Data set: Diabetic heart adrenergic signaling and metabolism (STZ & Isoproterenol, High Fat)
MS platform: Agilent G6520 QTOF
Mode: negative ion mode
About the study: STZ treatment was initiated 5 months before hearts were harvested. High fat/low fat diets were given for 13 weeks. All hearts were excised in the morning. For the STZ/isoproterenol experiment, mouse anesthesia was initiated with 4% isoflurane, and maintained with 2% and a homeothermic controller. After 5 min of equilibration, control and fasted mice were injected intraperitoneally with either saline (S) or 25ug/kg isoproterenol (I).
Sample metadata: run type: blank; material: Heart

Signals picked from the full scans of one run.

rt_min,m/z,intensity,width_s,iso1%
0.14,820.587,9.6e2,9,-
0.14,818.603,6.5e2,8,-
0.16,673.533,7.4e2,7,-
0.16,701.553,5.5e2,16,-
0.17,795.483,6.4e2,7,-
0.17,981.309,6.1e2,6,-
0.19,702.529,6.7e2,11,-
0.19,136.938,5.5e2,8,-
0.24,747.977,6.9e2,12,-
0.26,672.548,8.5e2,7,-
0.26,642.557,5.8e2,7,-
0.26,316.878,5.3e2,15,-
0.29,818.629,7.0e2,15,-
0.29,136.935,6.3e2,10,-
0.34,848.636,1.1e3,90,-
0.34,991.953,9.2e2,80,-
0.36,289.060,8.9e2,6,-
0.36,795.592,6.2e2,14,-
0.39,795.490,6.4e2,5,-
0.39,731.495,6.1e2,7,-
0.41,844.617,8.4e2,46,-
0.41,316.880,6.9e2,34,-
0.41,714.561,6.4e2,24,-
0.41,685.599,5.3e2,4,-
0.42,722.486,5.7e2,10,-
0.44,465.129,7.5e2,20,-
0.44,208.074,6.1e2,29,-
0.44,702.537,5.3e2,14,-
0.46,256.238,9.6e2,9,-
0.46,796.558,5.9e2,7,-
0.46,710.944,5.5e2,20,-
0.47,642.561,6.6e2,75,-
0.47,1015.987,6.3e2,28,-
0.51,820.596,1.3e3,19,-
0.51,465.122,8.2e2,7,-
0.51,637.206,8.2e2,32,-
0.51,794.593,7.5e2,10,-
0.51,874.656,6.3e2,8,-
0.52,599.229,8.5e2,25,-
0.52,253.217,6.5e2,68,-
0.52,822.613,5.5e2,13,-
0.52,673.529,5.4e2,6,-
0.54,247.049,1.1e3,8,-
0.54,859.681,6.4e2,29,-
0.54,195.809,5.4e2,11,-
0.56,120.039,7.3e2,23,-
0.57,265.149,6.9e2,63,-
0.57,685.591,6.7e2,37,-
0.57,208.935,5.7e2,51,-
0.57,215.033,5.4e2,35,-
0.59,795.612,6.1e2,9,-
0.59,330.976,6.0e2,15,-
0.61,725.558,1.0e3,20,-
0.61,778.583,6.3e2,26,-
0.61,830.607,5.6e2,17,-
0.62,136.936,8.5e2,12,-
0.64,672.545,1.1e3,27,-
0.64,289.062,9.5e2,15,-
0.65,746.484,9.8e2,7,-
0.65,793.595,8.9e2,78,-
0.65,795.601,6.4e2,22,-
0.65,699.537,6.1e2,17,-
0.67,146.030,8.9e2,18,-
0.67,795.487,8.1e2,8,-
0.67,130.994,6.4e2,43,-
0.67,877.946,5.5e2,62,-
0.69,748.522,5.4e2,6,-
0.70,465.130,8.1e2,18,-
0.70,280.986,7.4e2,22,-
0.70,200.890,6.0e2,50,-
0.72,806.587,7.2e2,15,-
0.72,673.536,6.4e2,28,-
0.72,238.884,5.8e2,12,-
0.74,722.481,7.8e2,23,-
0.74,325.033,7.6e2,37,-
0.74,120.040,7.4e2,11,-
0.75,180.991,5.7e2,20,-
0.77,795.479,8.6e2,22,-
0.77,162.839,5.8e2,65,-
0.79,176.982,8.4e2,36,-
0.79,246.899,8.0e2,37,-
0.79,227.201,6.8e2,22,-
0.79,723.482,6.4e2,7,-
0.79,671.583,5.7e2,12,-
0.80,177.042,7.3e2,35,-
0.80,258.851,5.5e2,14,-
0.80,98.952,5.4e2,52,-
0.80,613.897,5.3e2,17,-
0.82,198.954,8.3e2,14,-
0.84,701.561,6.7e2,39,-
0.84,981.299,5.8e2,11,-
0.84,330.981,5.4e2,10,-
0.84,195.811,5.4e2,52,-
0.84,521.106,5.4e2,19,-
0.85,870.656,1.2e3,26,-
0.85,304.858,5.4e2,13,-
0.87,872.648,1.3e3,28,73
0.87,465.123,9.3e2,24,-
0.89,700.557,1.2e3,55,-
0.89,818.630,9.7e2,17,-
0.89,367.245,7.0e2,44,-
0.89,284.269,6.9e2,9,-
0.90,746.492,1.0e3,33,-
0.90,636.211,1.0e3,51,-
0.90,637.212,8.6e2,18,-
0.90,130.993,6.5e2,51,-
0.90,849.647,5.9e2,6,-
0.90,238.889,5.8e2,22,-
0.92,232.924,8.6e2,49,-
0.92,194.907,6.6e2,9,-
0.92,874.669,5.4e2,9,-
0.94,136.936,7.0e2,8,-
0.94,699.542,5.7e2,15,-
0.95,693.975,5.4e2,30,-
1.00,227.202,7.0e2,25,-
1.00,280.982,5.7e2,18,-
1.00,316.876,5.4e2,10,-
1.02,256.852,6.7e2,50,-
1.02,795.609,6.6e2,8,-
1.02,230.986,6.3e2,16,-
1.02,731.490,5.9e2,13,-
1.02,727.578,5.6e2,5,-
1.04,859.687,5.6e2,21,-
1.05,725.560,9.6e2,33,-
1.05,696.455,5.4e2,9,-
1.07,285.102,8.1e2,7,-
1.07,228.931,6.4e2,25,-
1.07,773.488,5.3e2,7,-
1.09,672.541,1.0e3,15,-
1.10,722.474,9.4e2,27,-
1.12,870.662,1.2e3,34,-
1.12,731.977,5.7e2,54,88
1.12,714.549,5.5e2,9,-
1.14,289.060,1.0e3,34,-
1.14,406.162,7.7e2,5,-
1.14,325.028,6.4e2,12,-
1.14,760.549,5.4e2,7,-
1.14,984.999,5.3e2,16,-
1.15,519.108,8.8e2,26,-
1.15,316.881,6.7e2,26,-
1.19,603.964,5.9e2,7,-
1.20,208.070,7.6e2,46,-
1.22,685.599,6.7e2,15,-
1.22,832.601,5.3e2,17,-
1.24,111.001,6.5e2,20,-
1.25,198.894,9.3e2,68,-
1.27,120.038,9.8e2,12,-
1.27,136.935,7.0e2,21,-
1.27,177.043,6.1e2,18,-
1.27,849.646,5.6e2,31,-
1.28,637.209,1.0e3,43,47
1.28,806.587,7.3e2,8,-
1.28,699.555,6.9e2,21,-
1.28,156.953,6.6e2,8,-
1.30,247.052,1.0e3,21,-
1.30,246.896,8.7e2,9,-
1.30,722.484,7.5e2,6,-
1.30,227.200,7.2e2,17,-
1.30,823.622,5.7e2,27,-
1.32,198.957,7.7e2,19,-
1.33,795.481,8.4e2,24,-
1.33,200.887,6.2e2,16,-
1.33,176.983,5.5e2,12,-
1.33,818.623,5.4e2,7,-
1.35,859.686,5.4e2,15,-
1.35,714.571,5.3e2,6,-
1.37,746.483,1.0e3,7,-
1.37,256.856,6.9e2,21,-
1.37,691.972,6.0e2,6,-
1.38,821.620,1.2e3,50,-
1.38,725.562,1.0e3,26,-
1.38,802.576,6.9e2,39,-
1.38,232.922,6.6e2,12,-
1.40,233.002,1.1e3,35,-
1.40,820.604,1.0e3,55,-
1.40,422.230,9.9e2,18,-
1.40,722.973,9.4e2,34,-
1.40,215.033,6.4e2,30,-
1.40,157.122,5.5e2,45,-
1.42,872.643,1.2e3,14,-
1.42,198.893,8.9e2,10,-
1.42,265.026,5.5e2,17,-
1.43,406.158,9.6e2,26,-
1.43,873.668,9.1e2,37,-
1.43,280.239,7.8e2,27,-
1.43,130.087,6.4e2,58,-
1.45,271.100,7.7e2,22,-
1.45,367.243,7.5e2,26,-
1.45,256.852,7.1e2,18,-
1.47,289.059,1.0e3,11,-
1.47,146.028,8.8e2,27,-
1.47,599.234,7.9e2,60,-
1.47,795.602,6.0e2,9,-
1.47,265.148,5.6e2,20,-
1.47,180.992,5.6e2,25,-
1.48,465.131,9.1e2,24,-
1.48,198.955,5.8e2,10,-
1.48,739.969,5.6e2,11,-
1.50,773.501,8.2e2,9,-
1.52,870.651,7.9e2,8,-
1.52,795.618,6.4e2,23,-
1.53,747.485,1.2e3,24,72
1.53,211.081,1.1e3,7,-
1.53,280.235,1.0e3,8,-
1.53,699.547,8.2e2,20,-
1.53,168.991,5.6e2,9,-
1.53,686.595,5.3e2,16,-
1.55,285.100,1.1e3,13,-
1.55,691.979,5.9e2,25,-
1.55,177.040,5.6e2,12,-
1.55,430.974,5.4e2,34,-
1.57,795.977,1.2e3,13,-
1.57,683.585,8.0e2,9,-
1.57,778.574,6.6e2,8,-
1.57,727.573,6.3e2,33,-
1.58,208.073,8.8e2,41,-
1.58,766.538,7.1e2,24,52
1.58,701.568,5.5e2,5,-
1.60,519.112,7.5e2,25,-
1.62,140.937,6.8e2,14,-
1.62,653.319,5.9e2,4,-
1.63,318.149,5.9e2,7,-
1.63,691.344,5.6e2,14,-
1.65,275.106,8.4e2,24,-
1.65,304.859,8.3e2,15,-
1.65,432.260,7.1e2,12,-
1.65,182.924,7.0e2,14,-
1.65,673.353,6.4e2,10,-
1.65,98.953,6.0e2,36,-
1.67,249.039,1.2e3,9,-
1.67,162.961,1.2e3,14,-
1.67,352.864,9.9e2,6,-
1.67,329.096,9.2e2,6,-
1.67,331.103,9.2e2,10,-
1.67,306.858,6.2e2,5,-
1.67,519.246,5.8e2,7,-
1.68,198.894,1.3e3,17,-
1.68,262.873,1.2e3,15,-
1.68,339.035,9.3e2,6,-
1.68,316.064,8.4e2,8,-
1.68,238.889,8.0e2,13,-
1.70,215.034,9.2e2,9,-
1.70,389.123,6.8e2,7,-
1.70,699.380,6.8e2,9,-
1.70,196.903,6.6e2,12,-
1.70,288.070,6.2e2,8,-
1.72,164.978,1.2e3,14,-
1.72,487.268,1.2e3,7,44
1.72,470.254,9.6e2,6,-
1.72,244.907,8.6e2,10,-
1.72,180.999,7.2e2,10,-
1.73,204.968,9.6e2,6,-
1.75,200.890,8.6e2,19,-
1.75,457.200,8.0e2,4,-
1.75,539.263,7.5e2,10,-
1.75,198.959,6.9e2,21,-
1.75,258.849,5.8e2,46,-
1.75,288.901,5.7e2,5,-
1.77,294.906,1.1e3,13,-
1.77,176.983,9.0e2,18,-
1.77,429.192,8.8e2,9,-
1.77,174.060,7.7e2,14,-
1.77,240.885,7.0e2,14,-
1.77,261.130,5.4e2,12,-
1.78,415.184,7.7e2,7,-
1.78,204.965,7.5e2,13,-
1.80,557.253,1.2e3,8,-
1.80,181.008,6.6e2,6,-
1.82,136.936,8.9e2,29,-
1.83,563.267,1.0e3,7,-
1.83,699.356,7.6e2,16,-
1.83,208.934,6.7e2,18,-
1.83,160.842,6.4e2,23,-
1.85,493.251,8.7e2,6,-
1.85,434.292,7.9e2,7,-
1.85,387.189,6.5e2,7,-
1.85,605.291,6.5e2,9,-
1.87,531.247,1.3e3,10,-
1.87,709.344,8.2e2,16,-
1.87,565.274,8.1e2,7,-
1.88,573.259,1.2e3,11,-
1.88,615.299,1.2e3,23,-
1.88,197.807,1.1e3,12,-
1.88,195.810,1.1e3,14,-
1.88,579.278,1.1e3,13,-
1.88,665.328,9.9e2,16,-
1.88,727.353,8.7e2,14,-
1.88,486.230,8.7e2,11,-
1.88,403.194,8.7e2,11,-
1.88,139.074,7.9e2,6,-
1.88,535.253,7.5e2,9,-
1.88,186.974,6.7e2,5,-
1.88,745.367,5.8e2,12,-
1.88,705.347,5.7e2,10,-
1.90,657.323,1.2e3,13,-
1.90,537.266,1.2e3,14,-
1.90,533.259,1.1e3,8,-
1.90,611.307,1.1e3,14,-
1.90,651.317,1.1e3,10,-
1.90,653.324,1.0e3,15,-
1.90,659.319,1.0e3,14,-
1.90,683.339,7.8e2,17,-
1.90,381.146,7.7e2,8,-
1.92,493.262,1.3e3,14,-
1.92,627.310,1.3e3,23,-
1.92,728.997,1.2e3,13,-
1.92,639.329,1.1e3,19,-
1.92,461.342,1.1e3,12,-
1.92,625.320,1.1e3,19,-
1.92,869.673,1.1e3,10,-
1.92,437.295,1.0e3,8,-
1.92,631.305,1.0e3,16,-
1.92,214.143,1.0e3,8,-
1.92,843.659,9.5e2,20,-
1.92,846.640,9.4e2,10,-
1.92,629.317,9.4e2,23,-
1.92,544.267,8.3e2,11,-
1.92,870.658,7.1e2,15,-
1.92,731.355,6.1e2,7,-
1.93,603.293,1.2e3,12,-
1.93,693.974,1.1e3,18,-
1.93,673.339,1.0e3,19,-
1.93,699.331,1.0e3,9,-
1.93,633.306,9.5e2,17,-
1.93,645.327,9.1e2,6,-
1.93,667.326,9.0e2,7,-
1.93,729.361,8.9e2,16,-
1.93,306.279,8.5e2,9,-
1.93,214.146,7.8e2,9,-
1.93,382.306,7.5e2,7,-
1.93,733.355,6.9e2,8,-
1.93,717.352,6.0e2,12,-
1.95,515.250,1.3e3,13,-
1.95,828.990,1.2e3,30,-
1.95,641.322,1.1e3,10,-
1.95,112.052,1.1e3,22,-
1.95,331.165,1.0e3,7,-
1.95,381.156,9.7e2,13,-
1.95,609.300,9.6e2,16,-
1.95,701.333,9.4e2,14,-
1.95,739.344,8.7e2,7,-
1.95,697.348,8.7e2,26,-
1.95,469.945,8.6e2,13,-
1.95,711.343,7.1e2,5,-
1.96,609.311,1.2e3,14,-
1.96,563.273,1.2e3,10,-
1.96,565.299,1.1e3,9,-
1.96,549.291,1.1e3,11,-
1.96,681.338,9.1e2,10,-
1.96,715.362,8.6e2,9,-
1.98,307.194,1.3e3,10,-
1.98,479.242,1.3e3,8,-
1.98,463.247,1.3e3,19,-
1.98,573.269,1.3e3,13,-
1.98,95.051,1.3e3,15,-
1.98,429.347,1.2e3,8,-
1.98,547.278,1.2e3,7,-
1.98,111.045,1.1e3,14,-
1.98,385.174,1.1e3,8,-
1.98,725.347,1.0e3,12,-
1.98,379.184,8.5e2,9,-
1.98,693.342,7.5e2,12,-
2.00,275.149,1.2e3,13,-
2.00,195.102,1.2e3,14,-
2.00,429.338,1.1e3,12,-
2.00,637.305,1.1e3,16,-
2.00,591.300,1.0e3,18,-
2.00,357.933,1.0e3,16,-
2.00,369.319,1.0e3,9,-
2.00,705.993,9.8e2,15,-
2.00,329.166,9.8e2,13,-
2.00,695.567,9.5e2,5,-
2.00,151.075,9.4e2,13,-
2.00,661.327,7.5e2,19,-
2.00,624.326,7.4e2,15,-
2.01,225.149,1.3e3,13,-
2.01,581.305,1.3e3,11,-
2.01,724.575,1.2e3,10,-
2.01,137.060,1.2e3,17,-
2.01,475.258,1.2e3,6,-
2.01,436.063,1.1e3,7,-
2.01,57.036,1.1e3,16,-
2.01,329.160,9.9e2,12,-
2.01,416.982,9.7e2,9,-
2.01,324.288,9.6e2,11,-
2.01,699.343,9.4e2,8,-
2.01,725.359,8.8e2,8,-
2.01,681.571,8.8e2,7,-
2.01,844.639,7.5e2,19,-
2.03,619.297,1.3e3,19,-
2.03,105.038,1.2e3,8,-
2.03,493.035,1.2e3,8,-
2.03,331.169,1.2e3,7,-
2.03,322.287,1.2e3,9,-
2.03,99.045,1.1e3,14,-
2.03,643.320,1.1e3,10,-
2.03,673.327,1.1e3,13,-
2.03,450.059,1.0e3,8,-
2.03,675.333,1.0e3,13,-
2.03,434.273,1.0e3,5,-
